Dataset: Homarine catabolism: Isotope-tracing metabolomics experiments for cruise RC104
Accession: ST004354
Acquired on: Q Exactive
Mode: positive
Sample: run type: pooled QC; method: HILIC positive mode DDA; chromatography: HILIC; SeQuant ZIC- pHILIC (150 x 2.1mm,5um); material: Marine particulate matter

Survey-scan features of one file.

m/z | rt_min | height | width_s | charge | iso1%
283.1384 | 2.22 | 3.4e4 | 14 | - | -
567.4309 | 2.22 | 2.1e4 | 28 | - | -
158.0924 | 2.22 | 1.2e4 | 13 | - | -
140.1069 | 2.22 | 1.2e4 | 29 | - | -
194.4194 | 2.22 | 1.0e4 | 12 | - | -
329.2795 | 2.22 | 1.0e4 | 28 | - | -
78.9562 | 2.22 | 1.0e4 | 13 | - | -
385.3168 | 2.22 | 1.0e4 | 13 | - | -
195.8296 | 2.22 | 8.2e3 | 13 | - | -
302.2070 | 2.25 | 2.8e4 | 19 | - | -
414.2847 | 2.25 | 2.5e4 | 19 | - | -
320.2429 | 2.25 | 2.2e4 | 12 | - | -
116.1071 | 2.25 | 1.6e4 | 37 | - | -
198.0525 | 2.25 | 1.1e4 | 15 | - | -
275.1751 | 2.25 | 8.7e3 | 10 | - | -
289.1278 | 2.27 | 5.0e4 | 12 | - | -
324.1649 | 2.27 | 3.8e4 | 16 | - | -
318.2271 | 2.27 | 2.7e4 | 13 | - | -
96.0812 | 2.27 | 2.4e4 | 30 | - | -
437.3117 | 2.27 | 1.7e4 | 13 | - | -
348.2741 | 2.27 | 1.5e4 | 12 | - | -
386.2015 | 2.27 | 1.2e4 | 13 | - | -
247.1650 | 2.27 | 9.1e3 | 10 | - | -
307.1173 | 2.30 | 4.0e4 | 10 | - | -
346.2584 | 2.30 | 2.2e4 | 13 | - | -
329.1203 | 2.30 | 1.4e4 | 9 | - | -
138.0913 | 2.32 | 5.8e4 | 25 | - | -
324.2278 | 2.32 | 4.5e4 | 12 | 1 | 22
286.2122 | 2.32 | 2.4e4 | 17 | - | -
457.3380 | 2.32 | 1.7e4 | 12 | - | -
257.1492 | 2.32 | 1.4e4 | 10 | - | -
155.1065 | 2.35 | 3.7e4 | 12 | - | -
298.1394 | 2.35 | 3.5e4 | 12 | - | -
285.2281 | 2.35 | 3.0e4 | 15 | - | -
357.2379 | 2.35 | 2.8e4 | 12 | - | -
124.0758 | 2.35 | 2.7e4 | 25 | - | -
321.1668 | 2.35 | 2.3e4 | 5 | - | -
249.1266 | 2.35 | 2.3e4 | 14 | - | -
209.1648 | 2.35 | 2.0e4 | 15 | - | -
98.0798 | 2.35 | 1.8e4 | 19 | - | -
342.2118 | 2.35 | 1.1e4 | 11 | - | -
373.2442 | 2.35 | 1.1e4 | 9 | - | -
344.2538 | 2.37 | 4.8e4 | 8 | - | -
396.2741 | 2.37 | 4.2e4 | 14 | - | -
261.2170 | 2.37 | 4.2e4 | 4 | - | -
275.1123 | 2.37 | 3.6e4 | 5 | - | -
201.1121 | 2.37 | 3.4e4 | 9 | - | -
272.1965 | 2.37 | 3.3e4 | 7 | - | -
199.0400 | 2.37 | 3.3e4 | 7 | - | -
264.1803 | 2.37 | 2.9e4 | 6 | - | -
211.0964 | 2.37 | 2.8e4 | 8 | - | -
351.2162 | 2.37 | 2.8e4 | 12 | - | -
245.1534 | 2.37 | 2.7e4 | 7 | - | -
365.1951 | 2.37 | 2.4e4 | 8 | - | -
359.2286 | 2.37 | 2.4e4 | 5 | - | -
288.1438 | 2.37 | 2.3e4 | 12 | - | -
272.2329 | 2.37 | 2.1e4 | 12 | - | -
243.0862 | 2.37 | 1.9e4 | 15 | - | -
231.0861 | 2.37 | 1.8e4 | 7 | - | -
400.2439 | 2.37 | 1.8e4 | 16 | - | -
170.1538 | 2.37 | 1.8e4 | 5 | - | -
219.1225 | 2.37 | 1.7e4 | 14 | - | -
155.1177 | 2.37 | 1.7e4 | 25 | - | -
222.1334 | 2.37 | 1.6e4 | 5 | - | -
343.1973 | 2.37 | 1.6e4 | 11 | - | -
428.2639 | 2.37 | 1.5e4 | 50 | - | -
368.1912 | 2.37 | 1.5e4 | 18 | - | -
228.1229 | 2.37 | 1.4e4 | 15 | - | -
136.0215 | 2.37 | 1.3e4 | 31 | - | -
197.0808 | 2.37 | 1.1e4 | 8 | - | -
216.0954 | 2.37 | 1.0e4 | 14 | - | -
438.2330 | 2.39 | 5.6e4 | 6 | - | -
342.1755 | 2.39 | 5.4e4 | 6 | - | -
123.0805 | 2.39 | 5.1e4 | 6 | - | -
335.1331 | 2.39 | 5.0e4 | 5 | - | -
232.1541 | 2.39 | 4.9e4 | 6 | - | -
264.1440 | 2.39 | 4.7e4 | 6 | - | -
196.1542 | 2.39 | 4.6e4 | 6 | - | -
169.0858 | 2.39 | 4.4e4 | 6 | - | -
120.0808 | 2.39 | 4.3e4 | 6 | - | -
139.0753 | 2.39 | 4.1e4 | 5 | - | -
98.0968 | 2.39 | 4.1e4 | 43 | - | -
398.2016 | 2.39 | 3.7e4 | 5 | - | -
402.2329 | 2.39 | 3.5e4 | 6 | - | -
415.1571 | 2.39 | 3.4e4 | 6 | - | -
152.1068 | 2.39 | 3.1e4 | 5 | - | -
97.0652 | 2.39 | 3.0e4 | 56 | - | -
258.1698 | 2.39 | 3.0e4 | 6 | - | -
362.2533 | 2.39 | 2.9e4 | 12 | - | -
213.1120 | 2.39 | 2.9e4 | 8 | - | -
310.1493 | 2.39 | 2.8e4 | 9 | - | -
402.2482 | 2.39 | 2.8e4 | 6 | - | -
294.1543 | 2.39 | 2.7e4 | 9 | - | -
95.0496 | 2.39 | 2.7e4 | 59 | - | -
157.0858 | 2.39 | 2.6e4 | 6 | - | -
386.2533 | 2.39 | 2.6e4 | 29 | - | -
93.0703 | 2.39 | 2.6e4 | 8 | - | -
416.2276 | 2.39 | 2.5e4 | 6 | - | -
400.2326 | 2.39 | 2.5e4 | 8 | - | -
274.1281 | 2.39 | 2.4e4 | 8 | - | -
274.1646 | 2.39 | 2.4e4 | 8 | - | -
288.1914 | 2.39 | 2.3e4 | 8 | - | -
354.1754 | 2.39 | 2.3e4 | 5 | - | -
181.0857 | 2.39 | 2.2e4 | 8 | - | -
126.0550 | 2.39 | 2.2e4 | 18 | - | -
246.1698 | 2.39 | 2.2e4 | 8 | - | -
141.0909 | 2.39 | 2.2e4 | 6 | - | -
205.1223 | 2.39 | 2.1e4 | 5 | - | -
230.1384 | 2.39 | 2.1e4 | 12 | - | -
218.1385 | 2.39 | 2.1e4 | 8 | - | -
318.2020 | 2.39 | 2.0e4 | 6 | - | -
211.1075 | 2.39 | 2.0e4 | 9 | - | -
185.0808 | 2.39 | 2.0e4 | 9 | - | -
135.0804 | 2.39 | 1.9e4 | 14 | - | -
195.1017 | 2.39 | 1.8e4 | 6 | - | -
125.0598 | 2.39 | 1.8e4 | 11 | - | -
214.1436 | 2.39 | 1.8e4 | 6 | - | -
236.1490 | 2.39 | 1.7e4 | 11 | - | -
216.1229 | 2.39 | 1.7e4 | 47 | - | -
171.1015 | 2.39 | 1.7e4 | 41 | - | -
352.1597 | 2.39 | 1.7e4 | 6 | - | -
158.0811 | 2.39 | 1.6e4 | 25 | - | -
484.3489 | 2.39 | 1.6e4 | 5 | - | -
430.2794 | 2.39 | 1.6e4 | 11 | - | -
128.1070 | 2.39 | 1.5e4 | 43 | - | -
306.1542 | 2.39 | 1.5e4 | 5 | - | -
198.1123 | 2.39 | 1.5e4 | 28 | - | -
81.0704 | 2.39 | 1.5e4 | 22 | - | -
332.2063 | 2.39 | 1.5e4 | 24 | - | -
107.0494 | 2.39 | 1.4e4 | 59 | - | -
396.1860 | 2.39 | 1.3e4 | 5 | - | -
244.1177 | 2.39 | 1.3e4 | 25 | - | -
87.0445 | 2.39 | 1.2e4 | 48 | - | -
167.0700 | 2.39 | 1.1e4 | 25 | - | -
149.0709 | 2.39 | 1.1e4 | 18 | - | -
184.1331 | 2.41 | 5.7e4 | 5 | - | -
312.2012 | 2.41 | 5.2e4 | 4 | - | -
201.0756 | 2.41 | 4.1e4 | 5 | - | -
218.1022 | 2.41 | 3.6e4 | 6 | - | -
83.0497 | 2.41 | 3.6e4 | 5 | - | -
187.0964 | 2.41 | 3.6e4 | 6 | - | -
246.1333 | 2.41 | 3.5e4 | 8 | - | -
374.2169 | 2.41 | 3.3e4 | 6 | - | -
256.1654 | 2.41 | 3.3e4 | 8 | - | -
88.0398 | 2.41 | 3.2e4 | 6 | - | -
107.0705 | 2.41 | 3.1e4 | 27 | - | -
172.0967 | 2.41 | 3.1e4 | 22 | - | -
274.1758 | 2.41 | 3.1e4 | 5 | - | -
296.1700 | 2.41 | 3.1e4 | 6 | - | -
156.1018 | 2.41 | 3.1e4 | 11 | - | -
278.1594 | 2.41 | 3.0e4 | 6 | - | -
356.2540 | 2.41 | 3.0e4 | 33 | - | -
84.0579 | 2.41 | 2.9e4 | 17 | - | -
166.0862 | 2.41 | 2.8e4 | 9 | - | -
60.0644 | 2.41 | 2.8e4 | 14 | - | -
152.0705 | 2.41 | 2.7e4 | 5 | - | -
86.0969 | 2.41 | 2.6e4 | 8 | - | -
180.1017 | 2.41 | 2.5e4 | 8 | - | -
360.2377 | 2.41 | 2.5e4 | 6 | - | -
132.0655 | 2.41 | 2.5e4 | 16 | - | -
150.0759 | 2.41 | 2.4e4 | 5 | - | -
242.1748 | 2.41 | 2.3e4 | 5 | - | -
186.1123 | 2.41 | 2.3e4 | 9 | - | -
358.2219 | 2.41 | 2.3e4 | 46 | - | -
181.0259 | 2.41 | 2.3e4 | 19 | - | -
125.0710 | 2.41 | 2.2e4 | 28 | - | -
293.1702 | 2.41 | 2.1e4 | 5 | - | -
121.0649 | 2.41 | 2.0e4 | 8 | - | -
330.1908 | 2.41 | 2.0e4 | 9 | - | -
127.0866 | 2.41 | 2.0e4 | 11 | - | -
272.1701 | 2.41 | 2.0e4 | 6 | - | -
202.1072 | 2.41 | 1.8e4 | 15 | - | -
193.1335 | 2.41 | 1.8e4 | 49 | - | -
144.1018 | 2.41 | 1.8e4 | 33 | - | -
260.1854 | 2.41 | 1.7e4 | 5 | - | -
154.0861 | 2.41 | 1.6e4 | 37 | - | -
346.1857 | 2.41 | 1.6e4 | 6 | - | -
318.1908 | 2.41 | 1.6e4 | 8 | - | -
226.1436 | 2.41 | 1.6e4 | 16 | - | -
212.1280 | 2.41 | 1.6e4 | 17 | - | -
258.1334 | 2.41 | 1.6e4 | 9 | - | -
254.1595 | 2.41 | 1.5e4 | 15 | - | -
179.0813 | 2.41 | 1.5e4 | 6 | - | -
182.1175 | 2.41 | 1.5e4 | 53 | - | -
200.1280 | 2.41 | 1.5e4 | 40 | - | -
184.0968 | 2.41 | 1.5e4 | 16 | - | -
98.0604 | 2.41 | 1.4e4 | 12 | - | -
112.0759 | 2.41 | 1.3e4 | 37 | - | -
138.0661 | 2.41 | 1.3e4 | 33 | - | -
145.0162 | 2.41 | 1.3e4 | 15 | - | -
166.0497 | 2.41 | 1.3e4 | 47 | - | -
259.1173 | 2.41 | 1.2e4 | 5 | - | -
288.1803 | 2.41 | 1.2e4 | 6 | - | -
209.1283 | 2.41 | 1.2e4 | 14 | - | -
382.2222 | 2.41 | 1.1e4 | 6 | - | -
94.5458 | 2.42 | 3.6e4 | 30 | - | -
61.0404 | 2.42 | 3.0e4 | 12 | - | -
417.1727 | 2.42 | 2.4e4 | 7 | - | -
315.3003 | 2.42 | 2.0e4 | 22 | - | -
412.2172 | 2.42 | 1.8e4 | 6 | - | -
